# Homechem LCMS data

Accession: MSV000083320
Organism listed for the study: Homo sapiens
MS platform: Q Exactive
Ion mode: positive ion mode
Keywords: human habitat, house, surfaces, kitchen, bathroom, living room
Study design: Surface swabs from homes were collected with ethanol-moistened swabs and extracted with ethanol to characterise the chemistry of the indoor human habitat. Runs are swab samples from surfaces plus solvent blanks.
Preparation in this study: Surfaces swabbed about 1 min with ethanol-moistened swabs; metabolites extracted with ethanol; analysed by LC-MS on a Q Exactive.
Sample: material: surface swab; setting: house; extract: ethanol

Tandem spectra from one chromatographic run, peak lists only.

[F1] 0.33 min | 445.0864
98.9752	28.17
116.9857	9.09
128.9859	9.09
144.9808	14.50
158.9965	100.00
162.9917	18.49
170.9964	70.75
174.9915	9.77
177.0071	61.38
189.0070	67.53
193.0016	8.73
201.0073	12.10
207.0171	8.58
219.0174	85.06
231.0176	20.13
237.0277	15.92
249.0287	31.74
261.0272	9.30
265.0233	41.55
279.0385	77.59
283.0338	9.24
309.0493	14.55

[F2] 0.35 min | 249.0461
98.9755	3.97
101.0084	7.93
119.0189	17.87
129.0032	63.67
131.0191	10.77
143.0189	48.49
147.0138	100.00
153.0033	4.46
155.0189	39.97
159.0139	25.68
161.0296	29.74
171.0139	16.97
173.0295	38.45
177.0244	16.36
183.0143	6.12
185.0296	8.25
189.0243	51.17
201.0244	3.94
207.0345	5.40
221.0510	8.91
231.0353	5.01
249.0458	52.20

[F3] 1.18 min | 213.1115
79.9071	4.91
84.9593	5.11
88.0757	6.61
95.0488	5.56
97.0646	6.63
107.0494	5.63
111.0806	18.32
151.0752	6.25
153.0912	8.47
167.0348	5.88
167.0701	8.87
169.0861	11.20
177.0912	10.77
195.1008	15.62
213.1103	100.00

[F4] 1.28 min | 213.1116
88.0757	8.58
107.0855	6.78
111.0803	13.13
123.0803	6.87
125.0593	4.51
129.1498	4.37
149.0957	4.79
153.0908	11.25
167.0338	7.99
167.0698	11.89
169.0861	11.88
195.0650	6.45
195.1015	13.77
213.1096	100.00

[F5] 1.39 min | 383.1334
121.1436	2.98
220.0710	13.54
221.0778	17.11
300.3698	3.35
383.1323	100.00

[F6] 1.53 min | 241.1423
75.0406	4.87
88.1097	4.95
91.0527	5.14
95.0494	6.10
99.0440	7.31
109.0646	8.99
181.0850	8.26
195.0270	4.89
209.9418	6.49
223.0935	12.18
223.1323	5.30
233.1674	5.96
241.1410	100.00

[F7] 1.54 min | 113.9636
90.9477	100.00
108.9582	16.32
113.9637	44.04

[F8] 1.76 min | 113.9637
90.9477	100.00
91.0574	2.19
108.9583	19.34
113.9637	38.62

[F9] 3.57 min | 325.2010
93.0698	10.36
95.0492	9.03
95.0855	10.03
97.0649	7.78
99.0439	11.94
107.0856	10.17
109.0648	7.97
119.0857	6.52
121.1012	6.00
123.0802	10.64
125.0961	7.39
127.1121	11.41
133.1011	6.09
145.1013	5.65
161.0961	6.15
167.0706	7.89
179.1066	5.61
209.1152	14.50
251.1623	8.57
289.1806	6.37
307.1892	7.45
325.1988	100.00

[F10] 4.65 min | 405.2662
81.0700	10.08
93.0698	9.41
95.0859	7.88
107.0852	9.78
109.0648	12.21
109.1011	13.53
111.0799	8.47
123.0806	7.50
125.0960	6.92
133.1007	9.88
135.0802	7.42
135.1168	7.43
145.1007	8.86
147.1169	6.71
149.0607	5.56
149.0961	8.72
150.0445	5.51
289.1402	7.74
387.2509	13.38
405.2697	100.00

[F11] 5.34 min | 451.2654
81.0699	2.37
91.0546	2.05
93.0703	2.17
99.0440	2.24
101.0599	2.28
107.0858	2.11
133.1003	2.24
159.1172	2.92
211.0942	13.50
263.1618	100.00
291.1936	2.05
405.2254	2.75
451.2655	53.12

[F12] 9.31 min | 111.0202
88.0043	100.00
93.0702	4.03
97.0096	59.62
106.0147	4.43

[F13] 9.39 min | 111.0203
78.9985	2.24
88.0043	100.00
97.0095	59.52
